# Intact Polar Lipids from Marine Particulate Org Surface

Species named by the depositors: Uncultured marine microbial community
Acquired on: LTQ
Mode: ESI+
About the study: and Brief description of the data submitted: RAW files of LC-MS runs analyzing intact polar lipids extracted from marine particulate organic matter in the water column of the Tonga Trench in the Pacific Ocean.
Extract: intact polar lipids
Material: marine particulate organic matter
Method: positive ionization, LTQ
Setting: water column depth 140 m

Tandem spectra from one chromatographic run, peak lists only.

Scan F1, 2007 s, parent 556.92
mz: [237.106,238.295,256.094,257.238,329.066,331.194,465.455,529.433,538.141,539.220]
intensity: [24,30,40,24,65,1000,25,32,53,653]

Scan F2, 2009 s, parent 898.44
mz: [291.255,335.233,353.127,397.099,793.352,837.393,879.500,880.718,881.336,882.346]
intensity: [94,51,39,43,42,44,38,104,1000,200]

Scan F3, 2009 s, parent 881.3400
mz: [291.171,309.187,353.217,397.112,441.083,599.502,617.333,705.174,793.433,837.608]
intensity: [1000,318,228,236,258,227,478,396,294,240]

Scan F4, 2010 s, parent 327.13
mz: [132.940,177.051,195.034,221.115,239.175,265.053,283.214,309.164]
intensity: [1000,463,24,208,229,36,194,105]

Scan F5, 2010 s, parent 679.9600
mz: [322.270,435.433,548.454,619.046,626.895,648.080,660.522,661.399,662.528,663.461]
intensity: [127,126,289,182,194,153,198,1000,292,200]

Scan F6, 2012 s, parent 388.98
mz: [121.984,194.947,212.182,279.028,297.148,329.205,334.854,370.229,371.124,372.085]
intensity: [67,642,87,70,89,75,71,369,1000,245]

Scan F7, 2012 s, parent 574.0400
mz: [312.112,313.256,331.030,519.387,538.339,539.286,556.265,556.913]
intensity: [11,86,665,21,121,735,495,1000]

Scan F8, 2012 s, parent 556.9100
mz: [219.177,255.262,311.354,312.278,313.249,329.260,330.181,331.070,538.098,539.424]
intensity: [35,35,47,178,693,113,306,1000,98,462]

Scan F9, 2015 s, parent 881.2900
mz: [291.289,309.178,333.256,335.010,353.206,469.152,485.245,573.312,755.216,837.272]
intensity: [1000,370,302,476,719,296,323,435,438,721]

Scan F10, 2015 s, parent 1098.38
mz: [313.246,339.345,575.490,577.491,593.201,594.750,1061.335,1078.368,1079.440,1080.515]
intensity: [1000,692,591,968,507,502,464,986,956,583]

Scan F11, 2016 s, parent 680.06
mz: [516.349,548.413,567.478,619.057,627.053,648.202,660.474,661.448,662.421,663.368]
intensity: [124,208,89,193,146,218,151,1000,245,342]

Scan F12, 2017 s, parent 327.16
mz: [130.985,133.042,177.067,221.066,239.129,265.137,283.205,309.148]
intensity: [20,1000,414,245,208,66,149,90]

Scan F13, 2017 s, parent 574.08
mz: [313.264,329.191,330.985,519.665,538.149,539.213,541.351,554.627,556.188,556.942]
intensity: [85,17,650,29,213,665,13,14,524,1000]

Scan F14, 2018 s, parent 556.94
mz: [237.159,311.232,312.252,313.241,329.067,331.236,465.165,537.629,538.305,539.343]
intensity: [72,70,112,835,187,1000,41,43,181,640]

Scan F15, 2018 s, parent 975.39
mz: [308.914,385.154,572.933,575.492,623.519,711.853,723.367,760.048,878.756,931.419]
intensity: [676,987,1000,315,387,868,567,435,661,964]

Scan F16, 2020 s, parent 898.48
mz: [291.219,335.079,353.020,397.172,485.217,793.346,879.529,880.719,881.340,882.392]
intensity: [118,41,53,50,46,47,50,99,1000,272]

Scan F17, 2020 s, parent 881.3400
mz: [291.289,335.277,352.845,573.165,755.215,793.504,837.282,838.224,853.747,859.614]
intensity: [460,292,246,264,316,457,1000,274,242,272]

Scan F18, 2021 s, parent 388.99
mz: [195.029,296.295,297.166,298.033,329.185,344.053,346.050,370.016,371.136,372.011]
intensity: [552,217,101,106,58,67,59,205,1000,170]

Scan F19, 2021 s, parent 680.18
mz: [516.292,548.414,567.310,618.383,619.128,627.031,648.113,661.420,662.534,663.447]
intensity: [87,150,77,90,109,155,279,1000,485,357]

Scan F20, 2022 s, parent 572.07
mz: [311.271,329.174,377.089,453.200,537.310,539.358,553.177,554.561,555.179,562.614]
intensity: [140,377,193,248,995,164,522,630,1000,145]

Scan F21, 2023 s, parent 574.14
mz: [313.376,329.299,331.057,538.161,539.217,555.218,556.236,556.945]
intensity: [75,23,543,147,639,40,246,1000]

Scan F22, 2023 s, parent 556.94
mz: [237.103,238.204,256.256,311.277,312.244,329.114,330.158,331.097,538.301,539.359]
intensity: [107,170,193,139,408,331,1000,84,751,83]

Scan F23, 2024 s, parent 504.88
mz: [177.094,199.057,221.092,243.089,309.060,313.207,319.671,341.682,384.132,460.749]
intensity: [152,174,232,155,91,109,111,143,1000,83]

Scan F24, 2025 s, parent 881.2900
mz: [291.170,299.196,317.201,335.238,353.127,441.182,573.344,755.329,837.294,863.341]
intensity: [1000,175,227,201,162,172,160,174,434,198]

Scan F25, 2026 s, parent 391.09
mz: [112.967,148.946,166.925,195.053,195.969,259.881,260.748,278.992,371.970,373.093]
intensity: [73,1000,258,23,11,30,102,355,160,15]

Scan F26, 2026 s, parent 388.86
mz: [122.050,195.059,269.280,297.149,328.179,330.172,357.427,360.236,370.254,371.179]
intensity: [135,571,118,140,92,183,107,108,277,1000]

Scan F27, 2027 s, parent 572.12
mz: [237.156,255.199,311.254,329.170,453.252,537.311,553.237,555.019,555.718]
intensity: [19,13,95,352,10,1000,14,905,10]

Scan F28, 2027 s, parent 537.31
mz: [190.910,219.199,237.214,255.089,265.027,311.236,353.302,445.151,501.125,519.230]
intensity: [178,592,927,181,215,1000,80,60,86,123]

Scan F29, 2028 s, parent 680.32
mz: [322.329,517.362,548.458,619.068,620.242,627.047,648.120,661.451,662.474,663.382]
intensity: [166,284,250,152,156,434,265,992,486,1000]

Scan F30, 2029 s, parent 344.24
mz: [225.096,240.227,243.087,285.203,300.836,302.282,325.140,326.011,327.090,328.041]
intensity: [71,440,239,63,92,55,194,160,1000,88]

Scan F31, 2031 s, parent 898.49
mz: [291.205,309.130,335.251,353.150,397.132,704.948,837.401,879.686,881.319,882.417]
intensity: [102,35,32,30,38,29,38,26,1000,209]

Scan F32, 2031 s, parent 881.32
mz: [289.130,291.232,335.201,379.108,397.275,485.100,529.350,573.461,749.378,837.476]
intensity: [182,1000,417,177,410,246,274,211,242,351]

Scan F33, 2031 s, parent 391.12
mz: [113.003,148.928,166.942,195.034,195.988,278.979,372.050,373.213]
intensity: [81,1000,274,19,13,385,153,21]

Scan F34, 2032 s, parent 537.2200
mz: [190.960,219.124,237.232,255.154,265.038,311.316,327.244,347.313,501.211,519.287]
intensity: [127,570,905,171,151,1000,59,92,54,140]

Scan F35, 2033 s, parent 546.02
mz: [285.177,303.148,503.170,511.195,517.191,518.244,519.116,527.200,528.162,529.070]
intensity: [68,378,69,466,90,55,63,298,125,1000]

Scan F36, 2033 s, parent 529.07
mz: [285.225,303.165,442.226,444.052,468.550,485.414,501.342,511.321,514.299,518.924]
intensity: [827,1000,138,87,94,208,180,506,94,215]

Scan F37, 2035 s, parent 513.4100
mz: [363.834,384.201,392.859,407.767,477.765,484.370,485.304,495.336,496.363,504.819]
intensity: [38,38,125,19,55,25,34,24,81,1000]

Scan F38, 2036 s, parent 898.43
mz: [291.251,309.198,335.243,397.109,485.232,793.336,837.357,880.621,881.330,882.343]
intensity: [130,47,45,54,43,39,62,69,1000,217]

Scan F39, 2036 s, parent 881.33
mz: [291.189,485.183,529.214,617.385,755.403,775.130,793.385,837.348,859.593,861.707]
intensity: [1000,207,202,294,408,281,488,648,252,204]

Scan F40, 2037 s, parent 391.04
mz: [113.019,148.916,166.952,195.042,196.051,260.827,279.038,331.058,371.980,373.196]
intensity: [79,1000,291,67,35,118,461,26,322,39]

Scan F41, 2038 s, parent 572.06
mz: [237.269,311.293,329.171,453.289,537.253,553.284,554.989]
intensity: [21,108,309,11,1000,14,779]

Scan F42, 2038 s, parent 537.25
mz: [191.053,219.204,237.219,255.145,264.991,311.254,329.368,353.222,445.194,519.254]
intensity: [164,499,1000,97,144,767,76,86,82,148]

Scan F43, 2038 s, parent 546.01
mz: [285.219,303.028,501.196,503.275,511.315,517.344,519.054,526.589,527.390,528.834]
intensity: [45,390,19,29,596,26,24,26,55,1000]

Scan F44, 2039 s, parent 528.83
mz: [285.224,303.125,369.121,399.265,480.288,486.299,499.244,510.576,511.236,519.654]
intensity: [777,1000,33,26,21,30,21,59,578,39]

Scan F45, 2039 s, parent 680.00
mz: [435.376,515.370,516.404,619.188,627.009,648.165,660.260,661.302,662.335,663.436]
intensity: [187,230,711,206,317,250,198,1000,365,793]

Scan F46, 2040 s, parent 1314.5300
mz: [1049.019,1238.690,1267.333,1268.292,1269.263,1277.965,1283.741,1294.704,1295.786,1296.592]
intensity: [365,456,681,1000,399,650,559,592,667,397]

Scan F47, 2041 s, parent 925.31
mz: [291.184,309.153,353.006,441.158,529.147,557.388,573.280,705.431,837.442,881.102]
intensity: [1000,305,231,407,234,238,385,400,534,263]

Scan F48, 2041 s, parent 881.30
mz: [291.184,309.070,334.890,353.269,529.201,573.360,601.457,661.285,793.378,837.457]
intensity: [747,646,1000,545,663,575,479,538,600,957]

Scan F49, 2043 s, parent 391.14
mz: [112.890,148.949,166.972,195.016,195.932,279.001,331.162,372.010,373.198]
intensity: [55,1000,226,33,17,356,16,150,18]

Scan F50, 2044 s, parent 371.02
mz: [195.021,203.042,237.103,252.839,268.922,287.000,294.993,311.031,328.957,353.025]
intensity: [275,15,34,19,55,16,88,212,1000,189]

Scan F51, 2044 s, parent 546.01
mz: [285.212,303.160,511.248,528.799]
intensity: [60,371,517,1000]

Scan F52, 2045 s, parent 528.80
mz: [285.279,303.129,498.359,511.272,519.587]
intensity: [880,1000,16,503,30]

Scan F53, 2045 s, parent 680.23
mz: [486.965,517.391,626.996,644.949,648.240,660.341,661.323,662.660,663.431,671.955]
intensity: [134,108,577,146,117,72,388,505,1000,179]

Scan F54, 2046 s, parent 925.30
mz: [265.186,291.176,466.995,485.186,573.305,601.276,616.989,822.644,837.412,881.295]
intensity: [362,1000,350,482,324,719,547,382,345,807]

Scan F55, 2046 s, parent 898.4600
mz: [265.114,291.248,309.096,335.152,397.192,485.093,529.185,837.350,881.266,882.409]
intensity: [31,109,39,57,37,42,32,38,1000,268]

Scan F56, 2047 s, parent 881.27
mz: [247.252,279.111,291.099,299.149,335.109,387.150,513.159,749.205,793.533,837.346]
intensity: [263,224,1000,269,241,222,206,309,531,623]

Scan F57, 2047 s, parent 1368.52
mz: [589.578,1176.532,1177.290,1248.346,1314.845,1323.532,1329.622,1348.642,1349.579,1350.502]
intensity: [369,448,472,479,421,369,458,564,1000,474]

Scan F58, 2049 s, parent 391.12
mz: [113.002,148.936,166.938,194.924,259.287,278.995,372.002,373.098]
intensity: [68,1000,271,19,11,393,133,24]

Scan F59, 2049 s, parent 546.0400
mz: [285.310,303.158,511.225,528.826]
intensity: [66,416,528,1000]

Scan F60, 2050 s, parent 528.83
mz: [285.160,303.146,437.134,511.168,520.028]
intensity: [835,1000,19,548,12]

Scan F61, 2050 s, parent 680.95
mz: [517.232,519.454,596.683,648.019,648.910,661.543,662.416,663.424,664.354,671.390]
intensity: [208,244,183,482,294,489,768,1000,292,299]

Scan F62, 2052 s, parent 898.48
mz: [291.186,309.039,335.181,397.092,441.104,485.237,793.255,837.419,881.318,882.459]
intensity: [114,33,35,38,40,37,35,46,1000,286]

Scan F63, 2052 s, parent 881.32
mz: [291.234,317.186,335.154,353.128,397.257,441.037,557.402,573.433,793.361,837.319]
intensity: [1000,484,883,353,932,313,446,383,499,688]

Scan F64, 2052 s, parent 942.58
mz: [291.228,309.048,335.171,353.091,397.225,485.161,529.257,573.198,925.327,926.387]
intensity: [101,37,36,53,44,30,34,29,1000,333]

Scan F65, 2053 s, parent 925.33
mz: [273.309,290.788,353.024,459.292,485.250,529.390,645.203,837.327,880.784,881.457]
intensity: [330,495,442,312,1000,531,323,906,401,335]

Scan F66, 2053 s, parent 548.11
mz: [285.241,286.214,303.078,304.098,305.206,512.178,513.240,529.318,529.971,531.099]
intensity: [12,22,108,191,21,555,69,259,1000,196]

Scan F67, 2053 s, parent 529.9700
mz: [285.186,286.255,303.058,304.121,476.085,485.269,501.429,511.672,512.287,514.176]
intensity: [273,723,461,1000,14,11,13,60,564,14]

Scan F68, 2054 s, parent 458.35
mz: [237.047,251.754,372.755,386.904,387.795,396.788,439.182,440.256,441.095,450.310]
intensity: [14,12,12,1000,14,23,17,12,36,159]

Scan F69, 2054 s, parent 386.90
mz: [121.005,133.015,165.109,199.087,209.103,221.076,242.972,265.221,364.698,378.142]
intensity: [225,243,511,284,210,532,409,135,164,1000]

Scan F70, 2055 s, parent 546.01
mz: [285.305,303.135,511.233,528.831]
intensity: [74,415,535,1000]

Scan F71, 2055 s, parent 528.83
mz: [285.223,303.064,437.263,511.279]
intensity: [829,1000,23,511]

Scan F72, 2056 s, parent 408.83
mz: [133.063,165.121,177.107,199.085,209.057,221.135,243.175,264.975,289.681,400.158]
intensity: [324,834,511,408,534,1000,562,325,303,843]

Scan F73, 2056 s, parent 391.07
mz: [112.986,148.927,166.985,194.996,195.936,279.031,372.006,373.126]
intensity: [75,1000,294,32,17,408,182,49]

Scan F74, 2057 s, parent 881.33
mz: [264.970,291.105,309.047,335.190,441.308,529.395,601.215,755.289,793.300,837.355]
intensity: [388,1000,392,660,343,335,337,537,368,410]

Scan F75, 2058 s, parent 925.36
mz: [265.127,291.168,343.197,353.223,397.243,440.982,513.065,601.285,837.292,881.354]
intensity: [419,1000,359,729,413,575,347,408,662,920]

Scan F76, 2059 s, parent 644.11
mz: [303.177,464.680,597.361,599.303,601.179,606.133,609.256,624.993,625.913,626.908]
intensity: [110,129,35,41,36,44,53,80,1000,219]

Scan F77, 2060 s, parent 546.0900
mz: [285.204,303.147,511.233,528.808]
intensity: [57,385,542,1000]

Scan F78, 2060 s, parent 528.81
mz: [285.189,303.109,437.192,511.203]
intensity: [825,1000,11,484]

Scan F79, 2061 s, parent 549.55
mz: [355.825,377.774,399.725,406.402,414.859,513.186,530.250,531.030,532.286,540.874]
intensity: [66,66,70,93,298,134,54,408,186,1000]

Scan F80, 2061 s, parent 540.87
mz: [177.094,221.001,242.933,309.091,355.683,385.105,406.188,414.714,415.339,520.007]
intensity: [150,442,199,147,199,202,1000,918,151,153]

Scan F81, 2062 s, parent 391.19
mz: [113.042,148.905,166.931,194.969,259.990,260.730,278.943,331.149,372.010,373.122]
intensity: [54,1000,230,15,35,104,373,15,113,65]

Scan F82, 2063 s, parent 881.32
mz: [291.257,299.074,305.269,335.262,353.156,441.123,513.117,555.221,754.865,837.515]
intensity: [1000,244,230,391,181,166,187,188,377,363]

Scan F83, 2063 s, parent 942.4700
mz: [264.986,291.250,335.109,353.184,397.166,441.102,485.209,573.267,925.348,926.384]
intensity: [29,127,46,31,42,44,29,42,1000,359]

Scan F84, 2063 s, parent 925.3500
mz: [291.271,309.058,319.302,343.141,353.113,397.156,440.868,617.144,837.642,881.295]
intensity: [1000,399,469,401,489,521,389,384,398,850]

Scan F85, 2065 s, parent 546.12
mz: [285.202,303.142,511.329,528.230,528.836]
intensity: [69,432,550,116,1000]

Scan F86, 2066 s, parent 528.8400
mz: [211.102,285.256,301.207,303.120,500.676,509.459,511.271]
intensity: [13,702,13,1000,32,15,454]

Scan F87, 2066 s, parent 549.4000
mz: [355.680,399.656,406.386,414.687,415.338,475.071,513.216,531.028,532.302,540.797]
intensity: [72,71,116,341,112,90,137,521,203,1000]

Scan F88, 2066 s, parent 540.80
mz: [177.079,221.151,243.036,251.758,264.997,333.732,341.116,406.221,414.791,520.338]
intensity: [177,442,335,125,170,142,160,1000,979,142]

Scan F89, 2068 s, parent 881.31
mz: [291.197,317.305,335.179,353.193,425.322,485.307,513.141,529.415,793.377,837.307]
intensity: [1000,348,606,422,387,307,386,370,447,634]

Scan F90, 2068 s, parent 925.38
mz: [291.207,309.197,317.344,353.282,387.308,397.214,431.439,775.180,837.362,881.366]
intensity: [1000,505,218,364,217,426,233,240,325,719]

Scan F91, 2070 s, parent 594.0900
mz: [241.138,259.156,351.237,398.967,549.187,550.148,551.214,559.310,575.272,577.147]
intensity: [129,134,157,474,578,182,186,1000,217,425]

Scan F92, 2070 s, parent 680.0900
mz: [516.389,517.261,518.198,519.324,627.031,648.099,660.856,661.488,662.458,663.328]
intensity: [251,236,136,569,846,172,299,740,349,1000]

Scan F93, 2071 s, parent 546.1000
mz: [285.248,303.077,483.789,511.236,528.170,528.868]
intensity: [67,397,13,595,139,1000]

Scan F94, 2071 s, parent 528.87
mz: [285.274,303.136,403.447,457.103,485.286,499.215,501.320,510.157,511.274,513.430]
intensity: [850,1000,30,39,46,29,145,38,673,36]

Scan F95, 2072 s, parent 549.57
mz: [399.773,406.365,414.856,475.117,513.291,530.593,531.201,532.189,532.800,540.847]
intensity: [62,80,287,44,41,54,201,73,49,1000]

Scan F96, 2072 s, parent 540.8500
mz: [177.111,199.104,221.096,243.089,265.066,309.015,341.224,406.215,414.806,518.825]
intensity: [276,252,475,221,240,195,155,875,1000,148]

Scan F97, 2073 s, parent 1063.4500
mz: [309.063,341.031,385.241,428.796,485.411,811.389,975.397,1015.108,1019.518,1025.455]
intensity: [368,697,349,377,611,1000,354,545,805,371]

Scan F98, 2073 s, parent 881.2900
mz: [289.161,291.173,309.210,335.236,353.104,441.264,485.304,617.363,755.167,837.279]
intensity: [284,1000,472,242,652,294,240,261,389,661]

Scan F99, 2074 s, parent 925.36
mz: [291.177,319.365,355.227,431.294,441.189,485.205,573.181,617.502,661.249,837.135]
intensity: [1000,241,243,252,394,364,263,583,353,503]

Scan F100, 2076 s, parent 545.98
mz: [285.310,303.092,483.502,510.186,511.281,518.244,519.488,527.204,528.122,528.956]
intensity: [71,413,49,47,464,52,52,88,137,1000]

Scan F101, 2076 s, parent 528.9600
mz: [256.897,284.189,285.197,303.071,403.361,483.181,492.224,501.301,510.266,511.283]
intensity: [164,147,960,1000,144,193,144,309,181,944]

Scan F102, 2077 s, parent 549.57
mz: [355.865,377.748,399.759,406.395,414.902,475.258,518.988,531.226,532.408,540.877]
intensity: [61,54,72,88,316,41,39,199,133,1000]

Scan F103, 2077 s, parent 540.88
mz: [177.059,199.036,221.001,243.083,265.075,377.827,385.209,406.179,414.717,520.368]
intensity: [134,167,264,188,166,150,153,769,1000,103]

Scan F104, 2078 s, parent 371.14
mz: [133.067,177.076,195.046,221.043,265.125,283.168,311.051,327.174,329.024,353.059]
intensity: [934,1000,137,307,299,533,94,525,515,249]

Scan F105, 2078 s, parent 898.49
mz: [265.221,291.193,309.120,335.103,353.151,397.117,755.333,837.344,881.319,882.336]
intensity: [36,130,45,37,41,44,34,44,1000,288]

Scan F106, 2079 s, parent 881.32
mz: [247.161,291.213,299.266,343.310,353.356,397.326,513.302,557.172,793.150,837.277]
intensity: [395,1000,473,238,282,394,230,301,388,577]

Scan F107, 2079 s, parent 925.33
mz: [265.074,299.210,309.272,317.185,335.161,441.240,469.033,573.454,837.380,881.426]
intensity: [565,790,1000,612,717,910,557,859,809,636]

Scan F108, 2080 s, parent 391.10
mz: [113.035,148.932,166.942,195.027,259.997,260.737,279.044,372.031,373.283,374.233]
intensity: [72,1000,302,29,22,109,460,174,133,18]

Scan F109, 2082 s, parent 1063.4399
mz: [309.090,353.217,385.023,441.281,485.025,975.535,1005.819,1019.269,1043.446,1054.430]
intensity: [506,638,635,429,359,1000,664,359,479,387]

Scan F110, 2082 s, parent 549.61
mz: [355.839,377.845,399.874,406.323,414.891,475.172,530.569,531.193,532.371,540.841]
intensity: [57,44,60,69,264,29,31,132,121,1000]

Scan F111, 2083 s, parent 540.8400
mz: [199.143,221.000,243.066,265.080,273.697,341.420,362.131,385.259,406.136,414.750]
intensity: [137,442,156,211,123,111,107,199,915,1000]

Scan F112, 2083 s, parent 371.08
mz: [133.076,177.075,194.966,268.999,283.168,294.950,311.017,327.148,328.971,352.955]
intensity: [145,116,415,78,48,127,254,54,1000,275]

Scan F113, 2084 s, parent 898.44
mz: [291.230,309.204,335.196,353.247,397.106,441.147,485.281,837.479,881.314,882.400]
intensity: [121,33,36,42,36,31,33,31,1000,212]

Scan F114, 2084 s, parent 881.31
mz: [279.154,283.278,291.180,299.187,353.157,431.089,573.110,755.153,837.513,863.497]
intensity: [164,156,1000,203,286,226,140,137,453,226]

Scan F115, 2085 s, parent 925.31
mz: [291.219,335.129,353.103,379.064,387.033,469.307,617.072,733.290,837.365,881.325]
intensity: [1000,532,346,348,361,380,511,444,511,733]

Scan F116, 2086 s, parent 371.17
mz: [132.977,177.097,194.980,221.178,283.157,295.070,311.012,327.149,328.929,353.044]
intensity: [232,211,298,59,92,96,211,85,1000,186]

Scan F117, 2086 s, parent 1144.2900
mz: [641.454,953.899,954.777,1072.831,1081.703,1101.455,1124.711,1125.514,1126.235,1127.543]
intensity: [933,570,398,381,364,338,536,1000,559,670]

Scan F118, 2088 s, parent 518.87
mz: [199.168,221.127,243.074,265.155,353.247,355.784,384.190,385.129,392.752,503.296]
intensity: [165,150,191,138,128,131,1000,125,483,119]
